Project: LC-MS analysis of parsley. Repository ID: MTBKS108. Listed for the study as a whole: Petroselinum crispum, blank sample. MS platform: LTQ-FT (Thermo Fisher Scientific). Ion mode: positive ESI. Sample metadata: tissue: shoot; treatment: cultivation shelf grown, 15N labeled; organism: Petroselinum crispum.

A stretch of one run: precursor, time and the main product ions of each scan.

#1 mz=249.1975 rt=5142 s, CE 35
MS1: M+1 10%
abundant: 123.0055
less abundant: 104.9761

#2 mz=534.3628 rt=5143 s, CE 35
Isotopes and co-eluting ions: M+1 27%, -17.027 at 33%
abundant: 499.3155 / 516.4849
less abundant: 355.1329 / 420.4434 / 475.3486 / 498.5427 / 515.5007 / 517.2692
low abundance: 232.2151 / 263.2040 / 421.7495 / 474.4263 / 479.4333 / 480.3677 / 488.3320 / 489.0910 / 496.1171 / 497.7205

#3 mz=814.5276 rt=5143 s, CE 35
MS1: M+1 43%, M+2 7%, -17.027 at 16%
abundant: 505.3733 / 796.3956
less abundant: 392.4337 / 506.9804 / 519.1646 / 521.2774 / 532.5663 / 533.3293 / 547.5368 / 551.6015 / 650.6285 / 651.5338 / 703.3801 / 744.0037 / 757.6653 / 763.6266 / 778.3279 / 797.8096

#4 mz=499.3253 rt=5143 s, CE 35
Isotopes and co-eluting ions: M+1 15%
abundant: 337.4046 / 481.3711
less abundant: 263.3269 / 305.2990 / 353.4339 / 371.3102 / 445.4552 / 463.4974
low abundance: 201.0338 / 317.2537 / 329.3801 / 335.3384 / 343.3008 / 347.3534 / 365.4449 / 377.3594 / 407.4587 / 427.3059

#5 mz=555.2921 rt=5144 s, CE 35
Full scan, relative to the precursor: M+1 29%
abundant: 536.6542 / 537.3974
less abundant: 272.9977 / 275.2839 / 293.0788 / 319.1921 / 371.3223 / 383.3722 / 421.3121 / 436.9921 / 441.0315 / 467.5613 / 495.5408 / 509.4936 / 519.4163 / 522.8954 / 527.5043 / 538.2156

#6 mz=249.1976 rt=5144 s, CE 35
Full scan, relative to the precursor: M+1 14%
abundant: 122.9550
less abundant: 104.9861

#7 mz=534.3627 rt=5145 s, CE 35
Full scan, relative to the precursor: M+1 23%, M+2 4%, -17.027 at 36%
abundant: 355.0863 / 499.4233 / 516.3767
less abundant: 337.3547 / 498.5812 / 515.5905 / 517.3659
low abundance: 275.8531 / 364.2155 / 375.1328 / 391.4002 / 404.8671 / 457.1436 / 470.8166 / 476.4308 / 488.5829 / 490.4129 / 504.7262

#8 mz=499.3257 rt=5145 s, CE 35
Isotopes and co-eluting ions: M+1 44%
abundant: 337.4134
less abundant: 245.2266 / 263.2426 / 353.2947 / 371.4159 / 389.3866 / 445.4588 / 463.4583 / 481.4379
low abundance: 201.1869 / 305.3532 / 317.3484 / 319.2749 / 329.3159 / 335.2627 / 407.4493 / 427.4671 / 480.8199

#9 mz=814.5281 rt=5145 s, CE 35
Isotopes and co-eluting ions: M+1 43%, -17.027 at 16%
abundant: 505.3019 / 551.5861 / 668.9211 / 778.3071 / 796.2010
less abundant: 285.1272 / 354.2913 / 407.2795 / 492.3959 / 513.6508 / 596.4055 / 634.4664 / 656.5386 / 725.4062 / 729.6296 / 751.8799 / 770.4907 / 786.1986

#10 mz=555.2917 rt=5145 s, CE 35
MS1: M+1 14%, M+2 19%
abundant: 519.3897 / 536.7919 / 537.4656
less abundant: 274.9478 / 283.2639 / 296.8960 / 311.1127 / 319.1155 / 367.4144 / 379.3079 / 405.1187 / 421.2067 / 449.0195 / 467.4860 / 481.4730 / 509.2744 / 517.6905 / 545.6202

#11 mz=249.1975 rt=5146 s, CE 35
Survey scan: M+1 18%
abundant: 123.0419
less abundant: 104.9655

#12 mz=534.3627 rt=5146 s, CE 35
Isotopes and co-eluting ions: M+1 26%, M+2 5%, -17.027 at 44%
abundant: 355.0788 / 499.3725 / 516.7291
less abundant: 498.4941 / 515.4547
low abundance: 271.2857 / 335.3436 / 337.2681 / 341.2260 / 460.4885 / 462.6657 / 467.3204 / 484.8013 / 488.3513 / 514.1611 / 517.6182 / 519.2990 / 525.5202

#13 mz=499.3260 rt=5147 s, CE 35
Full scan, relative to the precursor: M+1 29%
abundant: 337.2964
less abundant: 263.2799 / 335.3497 / 353.3927 / 371.2908 / 389.3710 / 445.4536 / 463.4024 / 481.4093
low abundance: 201.1502 / 255.2634 / 305.2676 / 329.3711 / 343.3695 / 347.3260 / 407.3363 / 427.4780 / 480.7793

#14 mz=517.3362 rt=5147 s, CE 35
abundant: 499.6015
less abundant: 253.0551 / 401.4341 / 425.4713 / 443.2862 / 471.3118 / 481.4368 / 487.1434 / 498.9715
low abundance: 327.1542 / 345.3641 / 361.2809 / 369.2122 / 407.4042 / 429.8461 / 457.3844 / 459.5637 / 485.0979

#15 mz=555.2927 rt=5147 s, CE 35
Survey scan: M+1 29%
abundant: 537.4219
less abundant: 203.0328 / 249.0821 / 274.9808 / 293.2100 / 351.4177 / 355.2834 / 399.3195 / 412.3970 / 488.3945 / 493.0557 / 497.3674 / 509.5602 / 519.2538 / 524.1756 / 527.3887 / 536.5397 / 546.3221

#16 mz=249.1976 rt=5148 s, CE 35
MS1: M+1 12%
abundant: 122.9977
less abundant: 104.9831

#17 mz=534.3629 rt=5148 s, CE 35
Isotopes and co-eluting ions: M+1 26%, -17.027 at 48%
abundant: 499.3161 / 516.6215
less abundant: 355.2213 / 515.5329
low abundance: 245.2832 / 263.0662 / 281.1988 / 293.2492 / 337.2689 / 404.2062 / 442.4318 / 449.4030 / 475.2435 / 485.4188 / 491.4963 / 511.2697 / 517.5966 / 525.6191

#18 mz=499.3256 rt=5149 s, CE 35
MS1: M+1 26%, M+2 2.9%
abundant: 337.3623
less abundant: 245.2697 / 263.2971 / 353.3436 / 371.3260 / 427.3755 / 445.4497 / 463.3625 / 481.3170
low abundance: 201.1174 / 317.2131 / 335.3456 / 343.4133 / 347.3320 / 365.4362 / 379.2747 / 389.2887 / 407.3727

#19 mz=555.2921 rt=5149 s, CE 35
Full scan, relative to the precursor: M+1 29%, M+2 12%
abundant: 537.4445
less abundant: 207.1510 / 275.1813 / 281.2297 / 293.0939 / 337.3624 / 341.2100 / 371.1935 / 389.4048 / 467.2615 / 473.4428 / 491.3107 / 495.5810 / 499.4497 / 508.5131 / 511.5606 / 536.5926 / 538.3780

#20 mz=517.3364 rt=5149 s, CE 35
abundant: 499.3788
less abundant: 443.3692
low abundance: 165.0307 / 253.1384 / 263.0356 / 275.2162 / 307.3051 / 373.3121 / 425.3743 / 439.5209 / 459.1162 / 471.5659 / 473.2409 / 481.1410 / 508.5569

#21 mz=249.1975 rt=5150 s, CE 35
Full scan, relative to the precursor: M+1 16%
abundant: 122.9776
less abundant: 105.0756

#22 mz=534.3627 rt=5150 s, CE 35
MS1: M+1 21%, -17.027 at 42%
abundant: 499.3646 / 516.5359
less abundant: 337.3980 / 355.0657 / 488.2415 / 498.4117 / 515.5161
low abundance: 177.1893 / 263.2570 / 271.2667 / 313.1003 / 355.7066 / 418.4762 / 474.5021 / 489.7548 / 506.3670 / 517.3857 / 525.4407

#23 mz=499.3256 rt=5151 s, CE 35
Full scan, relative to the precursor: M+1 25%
abundant: 337.3951 / 481.4251
less abundant: 245.2345 / 263.2706 / 353.2574 / 371.3029 / 445.3619 / 463.4468
low abundance: 182.9759 / 261.2834 / 305.2716 / 317.3754 / 335.3698 / 343.3386 / 379.3683 / 389.3688 / 407.3188 / 427.4650

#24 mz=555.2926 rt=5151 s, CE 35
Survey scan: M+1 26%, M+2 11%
abundant: 537.4089
less abundant: 275.2821 / 293.0502 / 327.3032 / 346.8718 / 368.8373 / 371.2568 / 379.0080 / 419.4249 / 441.2172 / 511.2203 / 519.3375 / 523.3178 / 536.4509
low abundance: 474.8615 / 487.5062 / 491.2108 / 506.6838

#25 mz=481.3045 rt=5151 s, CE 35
abundant: 339.3635 / 463.2594
less abundant: 419.2320
low abundance: 317.3115

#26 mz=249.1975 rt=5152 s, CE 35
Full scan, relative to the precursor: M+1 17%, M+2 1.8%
abundant: 123.0003
less abundant: 104.9878

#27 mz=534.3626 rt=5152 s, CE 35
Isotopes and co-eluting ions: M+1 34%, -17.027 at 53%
abundant: 355.2401 / 499.5223 / 516.4612
less abundant: 337.3492 / 498.8784 / 515.2687
low abundance: 377.4598 / 384.2560 / 414.1734 / 432.4500 / 439.3969 / 460.5358 / 471.5706 / 480.5793 / 489.7103 / 497.8650 / 505.4557 / 517.2536

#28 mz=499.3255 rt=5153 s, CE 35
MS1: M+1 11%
abundant: 337.4107
less abundant: 245.2013 / 263.2531 / 371.3033 / 445.4760 / 463.4330 / 481.4962
low abundance: 201.0851 / 243.2610 / 305.3507 / 321.3652 / 335.3193 / 347.2988 / 365.3231 / 389.4524 / 407.2755 / 427.3853 / 480.8804

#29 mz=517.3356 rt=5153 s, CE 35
abundant: 499.4758
less abundant: 253.1602 / 351.3914 / 407.3969 / 443.3823 / 481.2806
low abundance: 197.1581 / 249.0640 / 259.2668 / 265.2670 / 322.7717 / 333.3098 / 353.2857 / 357.4059 / 420.6818 / 433.1392 / 448.6771 / 498.6614

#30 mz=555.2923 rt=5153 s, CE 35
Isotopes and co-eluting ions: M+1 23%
abundant: 537.3184
less abundant: 319.3345 / 323.1932 / 337.0394 / 371.2125 / 373.4454 / 376.3212 / 379.1290 / 450.8192 / 481.3409 / 490.1561 / 491.4428 / 495.2243 / 501.4496 / 509.2970 / 527.0196 / 536.5866
low abundance: 357.1505
